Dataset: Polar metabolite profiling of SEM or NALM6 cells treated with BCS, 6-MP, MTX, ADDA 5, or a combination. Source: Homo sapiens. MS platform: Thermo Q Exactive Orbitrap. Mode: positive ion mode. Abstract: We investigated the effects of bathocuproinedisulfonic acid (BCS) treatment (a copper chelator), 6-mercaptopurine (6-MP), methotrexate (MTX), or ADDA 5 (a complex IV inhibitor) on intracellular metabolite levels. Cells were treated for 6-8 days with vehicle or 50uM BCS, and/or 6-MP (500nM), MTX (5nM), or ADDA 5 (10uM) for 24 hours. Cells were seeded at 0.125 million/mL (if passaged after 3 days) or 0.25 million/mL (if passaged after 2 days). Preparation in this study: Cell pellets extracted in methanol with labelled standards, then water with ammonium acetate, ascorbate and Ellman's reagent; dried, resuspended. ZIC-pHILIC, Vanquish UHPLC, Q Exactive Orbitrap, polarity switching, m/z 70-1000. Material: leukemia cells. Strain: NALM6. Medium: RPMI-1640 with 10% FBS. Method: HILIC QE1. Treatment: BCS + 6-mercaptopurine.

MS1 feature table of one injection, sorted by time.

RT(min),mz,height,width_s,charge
10.61,189.050,1.4e5,28,-
10.61,246.001,8.6e4,33,-
10.61,367.005,5.8e4,10,-
10.61,141.029,5.7e4,16,-
10.61,369.054,5.1e4,13,-
10.61,195.135,5.0e4,24,-
10.61,405.075,4.9e4,18,-
10.63,206.113,5.2e5,29,-
10.63,251.027,1.2e5,16,-
10.63,337.135,8.9e4,16,-
10.63,404.024,7.8e4,16,-
10.66,347.072,7.3e5,18,1
10.66,242.641,2.1e5,20,-
10.66,617.949,8.1e4,11,-
10.66,381.171,4.4e4,72,-
10.69,346.088,8.2e5,16,1
10.69,155.081,5.5e5,28,1
10.69,95.060,3.3e5,62,-
10.69,172.108,1.2e5,21,-
10.69,112.087,1.1e5,51,-
10.69,110.071,1.1e5,29,-
10.69,706.225,7.5e4,13,-
10.69,416.081,6.1e4,18,-
10.69,125.092,5.3e4,18,-
10.69,406.097,4.6e4,10,-
10.69,278.121,4.2e4,16,-
10.69,112.095,3.6e4,16,-
10.72,216.050,3.6e5,11,-
10.72,383.093,1.9e5,31,-
10.72,475.082,8.3e4,15,-
10.72,275.050,7.5e4,13,-
10.72,249.071,5.8e4,29,-
10.72,301.066,5.5e4,24,-
10.72,190.107,3.7e4,10,-
10.74,365.082,8.2e5,28,1
10.74,377.082,1.9e5,16,-
10.74,174.997,1.7e5,20,-
10.74,211.018,1.3e5,11,-
10.74,302.098,1.3e5,16,-
10.74,314.108,1.1e5,23,-
10.74,434.092,7.9e4,20,-
10.74,474.085,7.6e4,18,-
10.74,255.008,7.2e4,10,-
10.74,268.066,6.9e4,16,-
10.74,384.077,5.2e4,37,-
10.74,437.091,5.2e4,73,-
10.74,457.072,4.9e4,20,-
10.74,135.055,4.8e4,65,-
10.77,247.056,9.0e5,23,-
10.77,260.040,2.6e5,11,-
10.77,537.038,2.5e5,23,1
10.77,344.108,2.4e5,16,-
10.77,386.080,2.4e5,15,-
10.77,147.028,1.8e5,34,-
10.77,598.000,1.7e5,23,-
10.77,320.108,1.4e5,13,-
10.77,206.077,1.1e5,21,-
10.77,360.053,1.0e5,15,-
10.77,443.095,1.0e5,11,-
10.77,238.038,9.6e4,10,-
10.77,469.130,8.4e4,16,-
10.77,336.092,8.4e4,23,-
10.77,328.077,6.7e4,52,-
10.77,256.985,6.5e4,13,-
10.77,143.039,6.2e4,28,-
10.77,179.045,5.8e4,55,-
10.77,209.055,5.8e4,31,-
10.77,359.058,5.6e4,16,-
10.77,100.082,5.3e4,15,-
10.77,395.093,5.2e4,21,-
10.77,354.102,4.9e4,18,-
10.77,206.066,4.9e4,70,-
10.77,165.029,4.7e4,21,-
10.77,238.082,4.7e4,21,-
10.77,171.040,4.6e4,34,-
10.77,337.030,4.5e4,16,-
10.77,164.084,4.2e4,18,-
10.80,244.045,2.5e5,15,-
10.80,240.050,2.3e5,11,-
10.80,139.988,2.2e5,20,-
10.80,446.093,2.2e5,10,-
10.80,181.014,1.7e5,15,-
10.80,169.977,1.7e5,26,-
10.80,165.051,1.6e5,18,-
10.80,274.139,1.2e5,10,-
10.80,443.051,1.1e5,15,-
10.80,197.001,1.1e5,16,-
10.80,477.001,8.3e4,10,-
10.80,141.983,7.9e4,16,-
10.80,349.017,7.6e4,16,-
10.80,200.040,7.2e4,10,-
10.80,465.034,5.7e4,11,-
10.80,261.071,5.6e4,13,-
10.80,323.045,5.3e4,11,-
10.80,162.039,5.2e4,52,-
10.80,181.990,5.0e4,34,-
10.80,192.076,4.9e4,91,-
10.80,224.055,4.5e4,60,-
10.80,307.990,4.5e4,8,-
10.80,268.129,4.2e4,15,-
10.80,330.336,4.1e4,29,-
10.82,270.001,2.7e5,21,-
10.82,198.017,2.2e5,23,-
10.82,315.067,4.8e4,16,-
10.85,236.051,1.4e5,18,-
10.85,165.067,8.9e4,20,-
10.88,196.016,2.8e5,23,-
10.88,158.986,2.5e5,21,-
10.88,199.015,2.5e5,16,-
10.88,182.077,1.7e5,24,-
10.88,200.012,8.1e4,21,-
10.88,254.061,5.6e4,15,-
10.88,153.993,3.9e4,15,-
10.90,154.990,9.1e5,23,1
10.90,164.067,8.9e5,23,1
10.90,213.035,1.6e5,21,-
10.90,230.970,1.5e5,21,-
10.90,268.001,4.4e4,16,-
10.93,307.077,7.8e5,18,1
10.93,123.040,6.7e5,21,1
10.93,195.025,5.6e5,16,1
10.93,228.975,3.7e5,21,-
10.93,226.974,3.3e5,21,-
10.93,141.051,1.7e5,20,-
10.93,157.988,1.7e5,20,-
10.93,113.963,1.7e5,21,-
10.93,229.973,1.1e5,18,-
10.93,248.059,8.4e4,20,-
10.93,265.066,8.2e4,20,-
10.93,176.082,5.3e4,51,-
10.93,252.029,4.9e4,8,-
10.93,160.097,4.8e4,67,-
10.93,329.060,3.6e4,7,-
10.96,271.997,9.1e4,23,-
10.96,380.093,7.6e4,34,-
10.96,211.002,7.4e4,18,-
10.96,82.014,6.9e4,20,-
10.96,263.051,5.5e4,16,-
10.96,445.177,4.6e4,31,-
10.99,100.039,3.7e4,13,-
11.01,590.088,1.1e5,11,-
11.01,152.995,7.1e4,18,-
11.01,152.056,5.9e4,7,-
11.01,168.069,5.7e4,60,-
11.01,365.025,5.2e4,31,-
11.01,178.159,4.5e4,36,-
11.01,133.060,4.4e4,8,-
11.01,313.117,4.2e4,13,-
11.01,97.039,4.1e4,10,-
11.01,152.082,4.0e4,64,-
11.01,153.011,4.0e4,16,-
11.01,151.096,3.7e4,16,-
11.04,202.118,7.3e4,31,-
11.04,290.268,6.7e4,75,-
11.04,333.056,5.6e4,29,-
11.04,191.066,4.7e4,11,-
11.04,343.147,4.3e4,18,-
11.04,309.227,4.1e4,65,-
11.04,150.018,3.9e4,67,-
11.07,117.066,6.2e4,31,-
11.07,157.097,4.9e4,36,-
11.07,485.124,4.6e4,15,-
11.07,170.092,4.4e4,13,-
11.07,158.117,3.6e4,92,-
11.07,136.087,3.3e4,20,-
11.10,278.087,2.9e5,11,-
11.10,203.150,1.3e5,26,-
11.10,277.102,7.9e4,18,-
11.10,292.150,6.4e4,38,-
11.10,117.113,5.3e4,15,-
11.10,134.966,4.7e4,10,-
11.10,237.196,4.7e4,65,-
11.10,189.196,3.7e4,85,-
11.10,142.122,3.7e4,18,-
11.15,454.096,1.4e5,15,-
11.15,618.073,5.2e4,18,-
11.15,366.085,4.4e4,23,-
11.15,234.077,3.9e4,64,-
11.18,154.097,2.2e5,47,-
11.18,199.107,1.4e5,92,-
11.18,143.039,6.4e4,54,-
11.18,234.148,5.3e4,67,-
11.18,663.452,4.4e4,34,-
11.18,123.100,3.7e4,13,-
11.18,164.081,3.6e4,55,-
11.20,144.065,3.0e5,52,-
11.20,263.087,2.2e5,13,-
11.20,126.055,2.2e5,33,-
11.20,245.077,1.4e5,13,-
11.20,249.071,8.1e4,18,-
11.20,337.076,6.2e4,55,-
11.20,617.946,5.7e4,10,-
11.20,621.193,5.4e4,11,-
11.20,348.055,4.5e4,36,-
11.20,198.185,4.0e4,29,-
11.23,124.123,1.3e5,44,-
11.23,123.079,1.1e5,10,-
11.23,319.065,8.2e4,95,-
11.23,284.060,7.6e4,44,-
11.23,709.647,7.3e4,11,-
